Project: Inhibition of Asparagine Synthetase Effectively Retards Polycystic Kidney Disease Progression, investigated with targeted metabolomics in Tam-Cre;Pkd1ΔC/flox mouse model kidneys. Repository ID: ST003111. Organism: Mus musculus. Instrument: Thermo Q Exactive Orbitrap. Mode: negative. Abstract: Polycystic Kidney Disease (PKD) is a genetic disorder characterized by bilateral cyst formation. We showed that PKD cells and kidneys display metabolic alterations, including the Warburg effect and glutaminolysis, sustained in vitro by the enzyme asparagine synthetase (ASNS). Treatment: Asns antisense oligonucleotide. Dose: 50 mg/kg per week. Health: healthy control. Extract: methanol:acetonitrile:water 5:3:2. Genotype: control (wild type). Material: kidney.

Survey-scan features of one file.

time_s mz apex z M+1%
38 111.020 3.7e5 - -
38 441.106 3.4e5 - -
38 288.120 2.8e5 - -
38 274.003 1.8e5 - -
39 397.115 7.2e5 - -
39 133.992 5.3e5 - -
39 260.125 3.4e5 - -
39 563.180 3.3e5 - -
39 213.017 2.5e5 - -
39 69.009 2.3e5 - -
39 126.905 1.7e5 - -
39 226.039 1.5e5 - -
39 66.010 1.3e5 - -
39 236.971 1.3e5 - -
39 92.025 1.2e5 - -
39 95.025 1.1e5 - -
39 320.075 1.1e5 - -
39 386.022 7.4e5 - -
39 354.072 5.7e5 - -
39 216.099 5.3e5 - -
39 188.056 5.1e5 - -
39 549.175 4.8e5 - -
39 159.030 4.5e5 - -
39 98.025 4.3e5 - -
39 115.051 3.7e5 - -
39 234.976 3.4e5 - -
39 255.981 3.0e5 - -
39 432.089 2.8e5 - -
39 221.984 2.6e5 - -
39 307.115 2.3e5 - -
39 686.262 2.3e5 - -
39 99.020 2.0e5 - -
39 109.041 1.9e5 - -
39 72.009 1.9e5 - -
39 274.141 1.7e5 - -
39 235.974 1.5e5 - -
39 84.009 1.2e5 - -
39 318.096 1.1e5 - -
39 237.062 9.4e4 - -
39 573.220 6.4e5 - -
39 345.143 6.2e5 - -
39 79.957 4.6e5 - -
39 895.316 3.9e5 - -
39 133.051 3.7e5 - -
39 361.138 3.3e5 - -
39 355.067 2.5e5 - -
39 121.992 2.2e5 - -
39 299.102 2.2e5 - -
39 125.004 2.1e5 - -
39 177.077 1.9e5 - -
39 99.045 1.9e5 - -
39 287.008 1.5e5 - -
39 236.060 1.4e5 - -
39 93.021 1.4e5 - -
39 394.112 1.3e5 - -
39 106.041 1.1e5 - -
39 242.997 7.5e5 - -
39 285.062 7.2e5 - -
39 130.051 6.3e5 - -
39 347.053 5.6e5 - -
39 230.103 4.3e5 - -
39 125.007 4.2e5 - -
39 256.050 2.5e5 - -
39 305.034 2.1e5 - -
39 78.958 1.7e5 - -
40 325.125 6.4e5 - -
40 116.047 5.7e5 - -
40 121.030 5.6e5 - -
40 202.072 5.4e5 - -
40 108.012 5.2e5 - -
40 285.113 4.7e5 - -
40 155.046 4.6e5 - -
40 220.119 4.4e5 - -
40 268.104 4.3e5 - -
40 373.149 4.1e5 - -
40 171.103 3.9e5 - -
40 201.088 3.7e5 - -
40 127.051 3.4e5 - -
40 375.154 3.3e5 - -
40 653.122 3.0e5 - -
40 466.124 2.7e5 - -
40 174.088 2.7e5 - -
40 206.049 2.6e5 - -
40 240.055 1.6e5 - -
40 317.147 1.3e5 - -
40 361.092 1.2e5 - -
40 162.023 7.9e5 - -
40 298.114 7.0e5 - -
40 384.104 5.4e5 - -
40 113.024 5.4e5 - -
40 173.082 5.3e5 - -
40 227.077 4.8e5 - -
40 147.066 4.4e5 - -
40 269.088 4.3e5 - -
40 263.077 4.0e5 - -
40 449.098 3.6e5 - -
40 143.035 3.0e5 - -
40 187.061 2.8e5 - -
40 102.056 2.2e5 - -
40 284.099 2.2e5 - -
40 101.024 7.2e5 - -
40 341.109 5.8e5 - -
40 71.014 5.6e5 - -
40 156.028 5.6e5 - -
40 253.093 5.0e5 - -
40 193.071 4.2e5 - -
40 387.114 4.0e5 - -
40 401.130 3.8e5 - -
40 370.017 3.2e5 - -
40 227.065 3.1e5 - -
40 68.014 3.0e5 - -
40 170.043 2.7e5 - -
40 142.012 2.3e5 - -
40 466.107 2.2e5 - -
40 97.041 2.1e5 - -
40 241.093 9.5e4 - -
40 485.049 7.0e5 - -
40 165.077 5.8e5 - -
40 114.031 5.7e5 - -
40 293.012 5.0e5 - -
40 266.089 4.9e5 - -
40 375.015 4.3e5 - -
40 288.014 4.2e5 - -
40 356.001 2.6e5 - -
40 236.065 2.5e5 - -
41 220.083 7.1e5 - -
41 143.046 3.9e5 - -
41 142.051 3.9e5 - -
41 117.056 3.5e5 - -
41 259.130 3.3e5 - -
41 280.104 3.2e5 - -
41 128.072 1.3e5 - -
41 186.077 7.5e5 - -
41 216.124 6.6e5 - -
41 184.059 6.2e5 - -
41 112.988 6.1e5 - -
41 238.021 5.9e5 - -
41 111.009 5.8e5 - -
41 121.030 5.8e5 - -
41 134.047 5.6e5 - -
41 215.092 5.4e5 - -
41 226.070 5.3e5 - -
41 362.081 5.1e5 - -
41 153.019 5.0e5 - -
41 137.036 4.8e5 - -
41 176.002 4.5e5 - -
41 233.030 4.4e5 - -
41 242.065 4.4e5 - -
41 156.067 3.9e5 - -
41 270.096 3.7e5 - -
41 85.030 3.5e5 - -
41 230.047 3.3e5 - -
41 337.016 3.0e5 - -
41 207.012 3.0e5 - -
41 160.062 2.8e5 - -
41 430.069 2.7e5 - -
41 86.025 2.7e5 - -
41 145.051 2.5e5 - -
41 256.080 2.5e5 - -
41 297.119 2.2e5 - -
41 229.108 2.1e5 - -
41 323.000 2.0e5 - -
41 143.071 2.0e5 - -
41 185.082 1.9e5 - -
41 472.180 1.5e5 - -
41 100.040 1.5e5 - -
41 130.944 4.5e5 - -
41 100.934 4.4e5 - -
41 376.096 4.2e5 - -
41 246.075 3.9e5 - -
41 255.012 3.7e5 - -
41 452.020 3.0e5 - -
41 151.040 2.8e5 - -
41 166.051 2.4e5 - -
41 120.032 2.4e5 - -
41 178.973 1.9e5 - -
41 534.023 1.6e5 - -
41 171.028 1.3e5 - -
41 306.018 1.2e5 - -
41 344.979 5.3e5 - -
41 797.041 4.0e5 - -
41 865.030 2.4e5 - -
41 116.973 1.9e5 - -
42 687.007 6.6e5 - -
42 799.000 5.9e5 1 23
42 143.021 5.6e5 - -
42 508.985 4.3e5 - -
42 262.976 4.0e5 - -
42 426.982 3.9e5 - -
42 783.026 3.9e5 - -
42 340.126 3.4e5 - -
42 769.010 3.1e5 - -
42 881.003 3.0e5 - -
42 672.992 2.6e5 - -
42 520.007 1.6e5 - -
42 484.040 1.1e5 - -
42 948.988 9.9e4 - -
42 186.038 9.9e4 - -
42 702.981 7.9e5 1 21
42 813.016 5.2e5 1 22
42 606.963 3.1e5 - -
42 784.984 3.0e5 - -
42 688.965 2.0e5 - -
42 866.987 2.0e5 - -
42 895.018 1.9e5 - -
42 656.997 1.8e5 - -
42 320.034 1.7e5 - -
42 770.969 1.6e5 - -
42 882.960 1.6e5 - -
42 963.005 1.5e5 - -
42 739.000 1.3e5 - -
42 806.987 1.3e5 - -
42 273.998 1.3e5 - -
42 632.000 1.2e5 - -
42 549.997 1.0e5 - -
42 70.555 8.5e4 - -
42 562.126 8.2e4 - -
42 814.974 4.5e5 1 19
42 471.991 3.9e5 - -
42 524.959 3.0e5 - -
42 227.101 2.6e5 - -
42 910.992 2.2e5 - -
42 402.037 1.7e5 - -
42 642.981 1.7e5 - -
42 279.092 1.4e5 - -
42 786.942 1.1e5 - -
42 240.081 1.1e5 - -
42 617.984 1.0e5 - -
42 829.992 1.0e5 1 84
42 385.991 9.9e4 - -
42 592.947 9.7e4 - -
43 746.986 7.3e5 - -
43 292.966 6.8e5 - -
43 718.955 4.3e5 - -
43 389.988 3.4e5 - -
43 800.959 2.5e5 - -
43 442.956 2.4e5 - -
43 145.098 2.2e5 - -
43 748.985 2.1e5 - -
43 704.939 1.8e5 - -
43 898.934 1.5e5 - -
43 926.965 1.4e5 - -
43 586.937 1.3e5 - -
43 912.950 1.3e5 - -
43 467.994 1.2e5 - -
43 816.931 1.2e5 - -
43 458.930 1.2e5 - -
43 278.950 1.2e5 - -
43 375.972 1.1e5 - -
43 200.054 1.1e5 - -
43 72.112 1.0e5 - -
43 860.937 9.8e4 - -
43 213.049 9.7e4 - -
43 85.004 9.2e4 - -
43 104.035 7.5e4 - -
43 130.051 6.8e4 - -
43 636.952 5.6e5 1 20
43 390.982 2.7e5 - -
43 896.977 2.3e5 - -
43 472.985 2.1e5 - -
43 844.963 2.0e5 - -
43 651.009 1.9e5 - -
43 836.976 1.4e5 - -
43 93.021 1.3e5 - -
43 778.934 1.2e5 - -
43 239.997 1.1e5 - -
43 720.953 9.8e4 - -
43 750.943 9.6e4 - -
43 418.011 7.7e4 - -
43 253.093 6.5e4 - -
43 680.957 5.4e5 - -
43 666.942 5.0e5 - -
43 748.945 4.2e5 - -
43 762.960 4.0e5 - -
43 828.990 3.0e5 - -
43 682.956 1.7e5 - -
43 405.962 1.5e5 - -
43 832.906 1.3e5 - -
43 750.903 9.9e4 - -
43 535.981 9.9e4 - -
43 764.960 9.5e4 - -
43 510.944 8.2e4 - -
43 517.955 7.6e4 - -
43 554.949 6.6e5 - -
43 598.954 5.5e5 1 22
43 584.939 5.3e5 - -
43 502.936 3.2e5 - -
43 570.923 2.3e5 - -
43 360.953 2.0e5 - -
43 97.041 2.0e5 - -
43 540.933 1.9e5 - -
43 622.936 1.8e5 - -
43 747.989 1.6e5 - -
43 734.970 1.5e5 - -
43 720.913 1.1e5 - -
43 160.038 8.9e4 - -
43 914.908 7.2e4 - -
44 830.948 2.7e5 - -
44 734.929 2.2e5 - -
44 668.940 1.1e5 - -
44 131.035 7.5e4 - -
44 668.900 7.2e4 - -
44 224.978 4.4e5 - -
44 488.959 2.1e5 - -
44 667.944 1.2e5 - -
44 240.992 1.0e5 - -
44 390.989 7.9e4 - -
44 586.896 6.9e4 - -
44 299.099 6.4e4 - -
44 126.965 6.3e5 - -
44 516.951 5.5e5 - -
44 322.955 5.2e5 - -
44 173.104 2.6e5 - -
44 652.926 2.4e5 - -
44 308.940 1.6e5 - -
44 457.975 1.6e5 - -
44 822.961 1.4e5 - -
44 681.960 1.2e5 - -
44 518.949 1.1e5 - -
44 638.950 1.1e5 - -
44 504.933 1.0e5 - -
44 838.934 1.7e5 - -
44 852.950 1.1e5 - -
44 101.061 7.4e4 - -
45 263.097 6.5e5 1 14
45 390.943 3.7e5 - -
45 487.965 1.9e5 - -
45 338.969 1.7e5 - -
45 210.963 1.2e5 - -
45 585.942 9.9e4 - -
45 241.092 8.0e4 - -
45 317.977 7.1e4 - -
45 628.965 6.7e4 - -
45 293.969 6.4e4 - -
45 180.067 2.9e5 - -
45 420.932 2.1e5 - -
45 406.956 1.9e5 - -
45 600.912 1.3e5 - -
45 846.921 1.3e5 - -
45 562.936 1.3e5 - -
45 786.921 1.2e5 - -
45 316.984 1.2e5 - -
45 135.031 8.9e4 - -
45 224.023 5.9e5 - -
45 427.019 4.4e5 - -
45 248.997 3.7e5 - -
45 674.929 2.9e5 - -
45 444.951 2.8e5 - -
45 414.961 1.5e5 - -
45 255.108 1.2e5 - -
45 151.026 9.6e4 - -
45 280.945 9.1e4 - -
45 608.957 9.0e4 - -
45 622.974 7.7e4 - -
45 201.023 6.4e4 - -
45 323.959 6.3e4 - -
46 442.993 5.9e5 1 15
46 472.946 4.7e5 1 11
46 322.995 3.7e5 - -
46 590.967 3.3e5 1 20
46 524.995 2.7e5 - -
46 704.918 1.9e5 - -
46 854.908 1.7e5 - -
46 213.086 1.6e5 - -
46 920.939 1.6e5 - -
46 492.990 1.5e5 - -
46 560.978 1.3e5 - -
46 496.964 1.3e5 - -
46 742.916 1.0e5 - -
46 749.947 1.0e5 - -
46 267.073 9.3e4 - -
46 606.999 8.5e4 - -
46 724.984 8.1e4 - -
46 638.910 7.6e4 - -
46 428.977 3.6e5 - -
46 740.958 2.8e5 - -
46 690.903 2.5e5 - -
46 510.980 2.4e5 - -
46 413.003 2.4e5 - -
46 129.006 1.9e5 - -
46 144.973 1.6e5 - -
46 660.913 1.4e5 - -
46 478.975 1.3e5 - -
46 556.945 1.1e5 - -
46 758.890 1.0e5 - -
46 936.912 1.0e5 - -
46 341.197 8.9e4 - -
46 934.954 8.6e4 - -
46 593.929 7.5e4 - -
46 464.959 7.3e4 - -
46 690.923 7.0e4 - -
46 950.928 6.9e4 - -
46 780.893 6.7e4 - -
46 672.971 2.9e5 - -
46 756.932 2.5e5 - -
46 574.994 2.0e5 - -
46 772.906 1.6e5 - -
46 113.993 1.1e5 - -
46 824.918 1.0e5 - -
46 398.987 1.0e5 - -
